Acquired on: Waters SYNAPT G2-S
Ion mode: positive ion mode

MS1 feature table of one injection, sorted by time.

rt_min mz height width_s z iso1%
12.04 682.316 1.8e3 4 - -
12.04 324.694 1.8e3 5 - -
12.04 149.548 1.7e3 5 - -
12.04 606.306 1.5e3 4 - -
12.04 465.235 1.4e3 5 - -
12.04 240.099 1.4e3 5 - -
12.04 283.180 1.3e3 5 - -
12.04 332.683 1.1e3 5 - -
12.04 781.427 1.0e3 6 - -
12.04 666.299 9.9e2 4 - -
12.06 556.440 2.9e3 4 - -
12.06 539.415 1.3e3 4 - -
12.06 630.304 1.2e3 4 - -
12.06 646.276 1.1e3 5 - -
12.06 477.318 1.1e3 7 - -
12.06 433.291 7.2e2 5 - -
12.06 185.076 5.8e2 22 - -
12.06 663.456 4.8e2 6 - -
12.08 280.263 3.8e3 5 - -
12.08 531.385 3.1e3 17 - -
12.08 512.415 2.1e3 4 - -
12.08 533.344 1.7e3 4 - -
12.08 737.399 1.6e3 5 - -
12.08 584.471 1.2e3 12 - -
12.08 263.237 1.2e3 7 - -
12.08 523.356 6.6e2 8 - -
12.08 467.305 5.3e2 11 - -
12.10 633.453 7.7e3 13 1 32
12.10 677.479 5.2e3 18 1 36
12.10 693.376 9.8e2 5 - -
12.10 649.347 9.6e2 4 - -
12.10 812.647 9.5e2 6 - -
12.10 672.524 8.4e2 18 - -
12.10 488.362 5.4e2 7 - -
12.11 577.270 1.1e3 5 - -
12.11 445.293 1.0e3 10 - -
12.11 217.105 5.3e2 8 - -
12.11 113.964 5.1e2 35 - -
12.13 341.265 7.5e3 5 - -
12.13 297.239 5.5e3 5 - -
12.13 605.323 1.5e3 5 - -
12.13 787.664 9.6e2 13 - -
12.13 518.491 5.1e2 20 - -
12.13 836.615 4.9e2 11 - -
12.15 561.296 1.9e3 5 - -
12.15 811.666 1.4e3 21 - -
12.15 533.243 1.2e3 5 - -
12.15 423.279 1.1e3 10 - -
12.15 363.776 9.5e2 56 - -
12.15 164.920 5.1e2 22 - -
12.18 251.046 3.0e3 4 - -
12.18 517.270 2.2e3 6 - -
12.18 294.669 1.5e3 5 - -
12.18 286.681 1.2e3 5 - -
12.18 502.340 9.0e2 7 - -
12.19 445.233 2.2e3 5 - -
12.19 502.496 1.1e3 66 - -
12.19 473.244 1.0e3 5 - -
12.19 793.538 7.5e2 24 - -
12.19 474.249 6.9e2 12 - -
12.19 529.406 6.8e2 8 - -
12.19 148.087 6.1e2 13 - -
12.19 357.146 4.7e2 11 - -
12.21 343.285 7.4e3 77 2 46
12.21 779.547 6.6e2 13 - -
12.21 249.157 6.0e2 12 - -
12.21 485.380 5.9e2 10 - -
12.21 179.128 5.0e2 14 - -
12.21 180.124 4.5e2 12 - -
12.23 300.289 2.7e3 4 - -
12.23 413.229 1.2e3 11 - -
12.23 787.600 1.2e3 9 - -
12.23 400.270 6.7e2 21 - -
12.23 100.957 6.1e2 50 - -
12.23 385.832 5.0e2 13 - -
12.24 363.274 1.6e3 21 - -
12.24 401.266 1.6e3 6 - -
12.24 351.249 9.2e2 7 - -
12.24 140.072 8.1e2 15 - -
12.24 780.549 5.8e2 12 - -
12.24 465.283 5.7e2 13 - -
12.24 747.605 5.3e2 27 - -
12.24 452.235 4.8e2 21 - -
12.24 118.086 4.6e2 8 - -
12.24 836.643 4.5e2 8 - -
12.26 545.401 8.8e3 12 - -
12.26 527.353 2.7e3 6 1 26
12.26 550.626 2.4e3 15 1 39
12.26 299.257 2.0e3 5 - -
12.26 741.529 1.8e3 22 - -
12.26 385.177 1.4e3 15 - -
12.26 833.649 1.1e3 18 - -
12.26 522.595 9.7e2 10 - -
12.26 763.593 7.2e2 49 - -
12.26 532.384 5.6e2 10 - -
12.26 265.264 5.4e2 15 - -
12.26 176.092 5.1e2 11 - -
12.26 444.336 4.7e2 12 - -
12.28 261.221 5.2e3 5 - -
12.28 323.195 5.1e3 5 1 17
